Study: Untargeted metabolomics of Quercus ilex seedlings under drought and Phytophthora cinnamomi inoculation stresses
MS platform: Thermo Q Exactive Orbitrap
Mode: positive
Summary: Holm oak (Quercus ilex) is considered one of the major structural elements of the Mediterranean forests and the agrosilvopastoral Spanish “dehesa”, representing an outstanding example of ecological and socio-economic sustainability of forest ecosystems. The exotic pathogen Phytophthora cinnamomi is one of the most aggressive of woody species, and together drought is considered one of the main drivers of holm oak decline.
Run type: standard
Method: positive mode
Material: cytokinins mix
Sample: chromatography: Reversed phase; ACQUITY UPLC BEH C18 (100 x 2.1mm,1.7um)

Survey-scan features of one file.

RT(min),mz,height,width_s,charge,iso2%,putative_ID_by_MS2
9.52,363.1110,8.7e6,3,1,-,
9.52,338.2320,5.4e6,4,1,-,
9.52,324.2164,4.0e6,4,1,-,
9.52,369.1280,3.6e6,3,1,-,
9.52,395.1374,3.0e6,3,1,-,
9.52,310.2349,2.7e6,3,-,-,
9.52,121.0282,2.2e6,4,-,-,
9.52,310.2007,1.7e6,5,1,-,
9.52,347.1335,1.6e6,3,-,-,
9.53,84.9595,1.8e7,3,-,-,
9.53,125.9861,8.8e6,3,-,-,
9.55,332.3309,3.0e6,3,1,-,C23H42N+
9.59,318.2401,4.5e6,3,-,-,
9.59,383.2036,3.8e6,3,1,-,
9.60,320.2558,2.5e6,3,-,-,
9.61,200.2008,6.2e6,3,1,-,C12H26NO+
9.61,222.1826,6.0e6,3,1,-,
9.63,293.2085,1.8e6,4,-,-,
9.69,318.2401,4.0e6,4,1,-,
9.73,320.2557,3.0e6,3,1,-,
9.75,295.1879,7.1e7,3,1,-,
9.75,273.2059,1.8e7,3,1,-,C15H29O4+
9.75,290.2324,2.7e6,2,-,-,C15H32NO4+
9.75,311.1616,2.6e6,2,-,-,
9.75,231.1589,1.9e6,2,-,-,
9.75,315.1928,1.8e6,3,-,-,
9.77,269.2084,2.7e6,3,1,-,
9.77,224.0560,2.5e6,4,-,-,
9.77,284.3309,2.3e6,3,-,-,
9.80,84.9595,1.8e7,5,-,-,
9.80,309.2034,1.5e7,3,1,-,
9.80,199.1691,2.2e6,4,-,-,
9.80,318.2401,2.1e6,3,-,-,
9.81,313.2347,2.4e6,3,-,-,
9.83,315.1564,3.1e6,4,1,-,
9.84,357.2608,1.4e6,3,-,-,
9.85,90.9765,6.1e6,22,-,-,
9.88,425.2141,5.3e6,3,1,-,
9.88,242.2839,1.5e6,3,-,-,
9.92,402.3574,6.0e6,3,1,-,C23H48NO4+
